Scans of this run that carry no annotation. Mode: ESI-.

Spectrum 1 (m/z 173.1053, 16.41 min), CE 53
[132.0878, int 999 | 131.0839, int 366 | 61.9883, int 146 | 157.0825, int 36 | 91.9737, int 30 | 74.9211, int 26 | 106.9127, int 21]

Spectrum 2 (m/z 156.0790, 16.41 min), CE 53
[114.0572, int 999 | 156.0789, int 875 | 104.5103, int 360 | 103.1486, int 329 | 68.1892, int 327 | 80.3670, int 320 | 62.2669, int 299 | 59.9689, int 298]

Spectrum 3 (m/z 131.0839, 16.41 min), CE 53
[91.9735, int 999 | 95.1784, int 938 | 88.3023, int 883 | 112.6218, int 838 | 63.9059, int 807 | 119.5104, int 778 | 54.2507, int 775 | 69.4795, int 763 | 63.8991, int 756 | 55.5939, int 701 | 53.5788, int 635]

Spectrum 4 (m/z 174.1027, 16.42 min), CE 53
[132.0877, int 999 | 131.0840, int 374 | 61.9883, int 104 | 157.0824, int 32 | 91.9754, int 27]

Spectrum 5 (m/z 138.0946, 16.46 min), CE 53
[138.0946, int 999 | 91.9761, int 184 | 61.9425, int 85]

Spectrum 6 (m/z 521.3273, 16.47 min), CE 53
[131.0840, int 999 | 173.1053, int 345 | 347.2165, int 226 | 480.7662, int 68 | 91.9754, int 68 | 349.2693, int 54 | 311.8553, int 54 | 151.1199, int 54]

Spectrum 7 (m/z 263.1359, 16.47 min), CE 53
[91.9751, int 999 | 228.4053, int 559 | 154.2699, int 528 | 114.7663, int 509 | 114.7752, int 497 | 168.8407, int 473 | 247.1399, int 463 | 94.3509, int 400 | 53.3600, int 367 | 60.1557, int 318]

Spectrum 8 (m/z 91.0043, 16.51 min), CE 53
[81.2587, int 999 | 56.5103, int 930 | 51.3292, int 813]

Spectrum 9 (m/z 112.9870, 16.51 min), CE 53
[68.9959, int 999 | 85.0091, int 83 | 103.9361, int 68 | 62.6891, int 60 | 60.1182, int 54 | 57.4284, int 50]

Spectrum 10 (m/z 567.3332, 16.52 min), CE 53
[91.9746, int 999 | 113.8981, int 868 | 82.0170, int 659 | 69.0838, int 555]

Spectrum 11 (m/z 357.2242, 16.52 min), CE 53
[121.4423, int 999 | 82.8979, int 945 | 181.7183, int 920 | 50.2614, int 745 | 58.9890, int 743 | 56.8810, int 734 | 65.4165, int 691]

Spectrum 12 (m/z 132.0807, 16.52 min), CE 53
[91.9754, int 999 | 60.8658, int 654 | 87.7759, int 582 | 51.7703, int 569 | 58.3377, int 539 | 51.3629, int 478]

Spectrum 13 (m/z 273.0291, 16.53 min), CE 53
[91.9727, int 999 | 66.8448, int 406 | 150.5375, int 398 | 133.0045, int 335 | 80.5263, int 321]

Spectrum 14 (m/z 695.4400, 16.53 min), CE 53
[131.0841, int 999 | 173.1051, int 456 | 91.9738, int 403 | 521.3268, int 305 | 542.7396, int 152 | 278.8991, int 144 | 472.0433, int 141 | 352.0471, int 139 | 317.8413, int 138 | 124.9478, int 126 | 56.9061, int 117]

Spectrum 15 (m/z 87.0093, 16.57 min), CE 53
[87.0095, int 999]

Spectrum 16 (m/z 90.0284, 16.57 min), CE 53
[90.0284, int 999 | 80.7642, int 46 | 72.1450, int 46 | 52.6895, int 39 | 75.7825, int 38 | 58.0351, int 37 | 54.9188, int 37]

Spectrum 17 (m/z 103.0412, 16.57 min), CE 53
[59.0138, int 999 | 73.0296, int 667 | 103.0415, int 580 | 57.0343, int 491 | 55.0328, int 204]

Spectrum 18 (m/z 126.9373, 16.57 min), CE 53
[82.9467, int 999 | 91.9761, int 252 | 55.7905, int 239 | 104.0718, int 238 | 76.3483, int 223 | 82.5094, int 208 | 85.6915, int 197 | 51.6302, int 164]

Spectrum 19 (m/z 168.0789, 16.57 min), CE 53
[91.9752, int 999 | 152.0558, int 898 | 141.4280, int 797 | 93.0259, int 795 | 92.7725, int 765 | 100.7555, int 748 | 69.5571, int 717 | 53.5263, int 709 | 80.7212, int 694 | 76.6129, int 681]

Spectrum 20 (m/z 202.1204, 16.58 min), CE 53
[202.1210, int 999 | 145.0997, int 216 | 177.3017, int 182 | 91.9741, int 168 | 75.5190, int 148 | 111.4597, int 147 | 56.3557, int 113]

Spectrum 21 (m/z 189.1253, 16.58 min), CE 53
[189.1251, int 999 | 136.1851, int 91 | 93.3933, int 87 | 66.2546, int 84 | 117.8754, int 84 | 101.7760, int 78 | 58.4503, int 70 | 62.2343, int 67 | 59.2498, int 67]

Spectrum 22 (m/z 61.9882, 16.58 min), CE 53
[61.9883, int 999 | 60.0279, int 6 | 59.0431, int 6]

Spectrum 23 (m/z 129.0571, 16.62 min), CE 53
[84.9436, int 999 | 70.7749, int 516 | 59.3613, int 471 | 56.9329, int 448 | 59.4013, int 430 | 69.6439, int 424 | 68.4067, int 420 | 74.9548, int 390 | 62.2503, int 363]

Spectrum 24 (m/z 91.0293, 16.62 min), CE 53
[91.0297, int 999 | 80.4666, int 350 | 80.1852, int 343 | 68.9688, int 334 | 80.0112, int 314 | 53.4429, int 313 | 81.6063, int 308 | 78.6212, int 304 | 60.7295, int 292 | 54.6978, int 285]

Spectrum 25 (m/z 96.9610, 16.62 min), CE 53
[96.9611, int 999 | 79.9577, int 305 | 78.9594, int 127 | 69.5610, int 37 | 78.4461, int 36 | 84.6056, int 35 | 87.7095, int 35 | 73.6835, int 35 | 60.1788, int 32 | 50.5805, int 32 | 56.3148, int 31 | 52.1057, int 31]

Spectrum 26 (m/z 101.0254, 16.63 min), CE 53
[73.0297, int 999 | 78.8645, int 775 | 50.4802, int 603 | 54.2395, int 572 | 56.9160, int 568]

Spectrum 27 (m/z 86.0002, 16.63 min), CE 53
[86.0001, int 999 | 77.8259, int 323 | 76.4543, int 322 | 84.4131, int 322 | 71.5314, int 290 | 50.5765, int 286 | 55.4018, int 282 | 62.3932, int 273]

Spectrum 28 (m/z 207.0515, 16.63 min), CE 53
[91.9732, int 999 | 129.2910, int 971 | 97.1169, int 854 | 118.7958, int 836 | 59.3147, int 708]

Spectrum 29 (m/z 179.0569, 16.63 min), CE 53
[148.8731, int 999 | 79.3277, int 960 | 100.9461, int 946 | 103.5078, int 946 | 89.7735, int 929 | 58.3935, int 765]

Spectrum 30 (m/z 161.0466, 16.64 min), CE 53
[73.0297, int 999 | 57.2038, int 626 | 79.8410, int 609 | 124.4985, int 606 | 128.4227, int 599 | 71.3556, int 565 | 50.3123, int 489 | 53.5120, int 480 | 55.1768, int 458]

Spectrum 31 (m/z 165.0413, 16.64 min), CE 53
[75.0092, int 999 | 101.7433, int 604 | 165.0408, int 602 | 130.2023, int 537 | 72.2333, int 507 | 134.7501, int 500 | 91.9768, int 464 | 125.4967, int 453 | 54.6810, int 446]

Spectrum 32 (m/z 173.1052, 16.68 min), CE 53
[131.0839, int 999 | 173.1052, int 96 | 156.0794, int 31]

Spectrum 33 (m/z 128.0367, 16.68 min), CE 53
[128.0368, int 999 | 92.9559, int 430 | 86.0731, int 372 | 109.0811, int 360]

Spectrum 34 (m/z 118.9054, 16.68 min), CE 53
[95.8014, int 999 | 105.1301, int 933 | 53.2507, int 919 | 110.5152, int 890 | 99.8939, int 866 | 61.8622, int 807 | 83.2754, int 779 | 55.1895, int 749 | 65.5792, int 744 | 54.7200, int 727 | 60.9942, int 703]

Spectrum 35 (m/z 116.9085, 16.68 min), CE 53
[99.9270, int 999 | 73.0293, int 629 | 71.0505, int 585]

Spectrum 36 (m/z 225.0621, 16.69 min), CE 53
[138.0286, int 999 | 192.7572, int 872 | 144.8154, int 782 | 82.5782, int 758 | 58.4600, int 625]

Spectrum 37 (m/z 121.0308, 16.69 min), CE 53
[121.0309, int 999 | 96.4968, int 225 | 66.3344, int 223 | 104.8654, int 202 | 112.0264, int 200 | 73.6944, int 182]

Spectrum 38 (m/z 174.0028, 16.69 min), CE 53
[61.9883, int 999 | 132.0875, int 809 | 131.0838, int 191 | 89.4219, int 90 | 53.2131, int 85 | 77.1531, int 78 | 78.2706, int 77 | 53.5465, int 68]

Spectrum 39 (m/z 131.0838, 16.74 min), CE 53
[131.0837, int 999 | 85.0665, int 459 | 122.1022, int 196 | 127.9180, int 186]

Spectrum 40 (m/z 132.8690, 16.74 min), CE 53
[132.8692, int 999 | 101.7748, int 152 | 73.8385, int 143 | 81.6131, int 143 | 66.2825, int 141 | 69.2466, int 132 | 99.9962, int 125 | 53.8480, int 108]

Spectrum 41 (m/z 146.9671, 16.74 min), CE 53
[61.9884, int 999 | 89.0254, int 116 | 123.9484, int 78 | 65.0056, int 74 | 91.9769, int 69 | 102.9498, int 65 | 53.9379, int 54]

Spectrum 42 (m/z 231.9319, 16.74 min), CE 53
[99.9269, int 999 | 89.8944, int 658 | 93.0528, int 574 | 108.6991, int 568 | 73.4013, int 521 | 120.7127, int 516 | 125.4737, int 508 | 110.5168, int 496 | 90.4318, int 491 | 64.5292, int 477]

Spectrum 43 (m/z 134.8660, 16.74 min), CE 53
[134.8668, int 999 | 75.0092, int 480 | 91.9740, int 310 | 79.1009, int 201 | 52.9020, int 166 | 51.0209, int 161]

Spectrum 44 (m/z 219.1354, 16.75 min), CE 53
[219.1360, int 999 | 202.9311, int 210 | 75.0524, int 172 | 66.0051, int 147 | 78.8875, int 145 | 93.9937, int 143]

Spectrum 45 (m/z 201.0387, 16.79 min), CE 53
[89.0251, int 999 | 98.5741, int 212 | 152.8060, int 212 | 106.7919, int 207 | 129.3778, int 181 | 62.4599, int 170 | 52.8955, int 148]

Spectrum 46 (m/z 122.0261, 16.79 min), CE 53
[122.0263, int 999 | 94.0308, int 696 | 61.9884, int 583 | 74.0680, int 326]

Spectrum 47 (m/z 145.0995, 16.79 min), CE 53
[145.0995, int 999 | 83.7733, int 32 | 73.0689, int 31 | 59.1658, int 28]

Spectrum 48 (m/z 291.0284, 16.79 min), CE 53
[201.0341, int 999 | 87.9262, int 899 | 100.8724, int 537 | 166.8513, int 477]

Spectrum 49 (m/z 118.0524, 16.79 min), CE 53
[74.0250, int 999 | 55.6107, int 509 | 74.1417, int 492 | 67.7577, int 469]

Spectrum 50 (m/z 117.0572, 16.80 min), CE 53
[99.9269, int 999 | 73.0295, int 516 | 117.0571, int 227]

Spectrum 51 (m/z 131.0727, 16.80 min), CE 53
[85.0665, int 999 | 101.1128, int 408 | 127.9686, int 401 | 50.9627, int 383]

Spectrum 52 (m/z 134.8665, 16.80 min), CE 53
[75.0091, int 999 | 134.8666, int 510 | 105.6927, int 203 | 81.8430, int 190 | 81.3461, int 184 | 65.7836, int 164 | 53.3608, int 144]

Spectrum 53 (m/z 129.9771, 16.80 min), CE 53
[61.9884, int 999 | 78.2710, int 328 | 61.1745, int 266]

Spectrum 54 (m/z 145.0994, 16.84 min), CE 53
[102.0577, int 999 | 91.9755, int 980 | 107.7321, int 785 | 93.8212, int 706 | 64.6685, int 687 | 63.1034, int 671]

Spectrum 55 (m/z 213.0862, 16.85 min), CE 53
[145.0995, int 999 | 91.9730, int 77 | 122.1183, int 48 | 123.8804, int 46]

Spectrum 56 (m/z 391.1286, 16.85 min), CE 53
[391.1269, int 999 | 103.9213, int 735 | 145.0993, int 657 | 244.8827, int 511 | 195.7915, int 451 | 242.1969, int 440 | 270.8559, int 437 | 193.0974, int 432]

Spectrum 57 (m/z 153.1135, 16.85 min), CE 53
[153.1135, int 999 | 144.1545, int 252 | 150.8312, int 207 | 122.9018, int 194]

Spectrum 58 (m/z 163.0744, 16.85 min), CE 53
[100.0579, int 999 | 163.0746, int 993 | 91.9748, int 699 | 50.0429, int 301]

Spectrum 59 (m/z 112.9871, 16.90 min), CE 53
[68.9958, int 999 | 85.0304, int 58 | 73.6033, int 57]

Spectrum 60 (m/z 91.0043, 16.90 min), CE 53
[59.9705, int 999 | 57.3968, int 987 | 62.3440, int 940]

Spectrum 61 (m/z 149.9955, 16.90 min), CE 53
[106.0061, int 999 | 128.8246, int 755 | 146.4942, int 723 | 59.8515, int 701 | 87.0959, int 699 | 63.2339, int 669]

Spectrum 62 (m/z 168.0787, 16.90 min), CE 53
[168.0782, int 999 | 151.0520, int 361 | 70.9178, int 198 | 91.9760, int 187]

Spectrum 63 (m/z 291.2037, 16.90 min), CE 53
[145.0994, int 999 | 201.0343, int 339 | 87.9259, int 206 | 263.0330, int 155 | 245.0244, int 124 | 143.0844, int 115 | 102.9499, int 103 | 58.9591, int 102 | 175.9027, int 100 | 121.9481, int 99 | 189.8764, int 95 | 237.1012, int 95]

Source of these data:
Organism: Rattus norvegicus
MS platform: Thermo Q Exactive Orbitrap
Sample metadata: treatment: vehicle (saline); health: control (group housed); time: 3 weeks treatment; material: serum; chromatography: HILIC; SeQuant ZIC-HILIC (150 x 2.1mm,5um); group: Control
Project: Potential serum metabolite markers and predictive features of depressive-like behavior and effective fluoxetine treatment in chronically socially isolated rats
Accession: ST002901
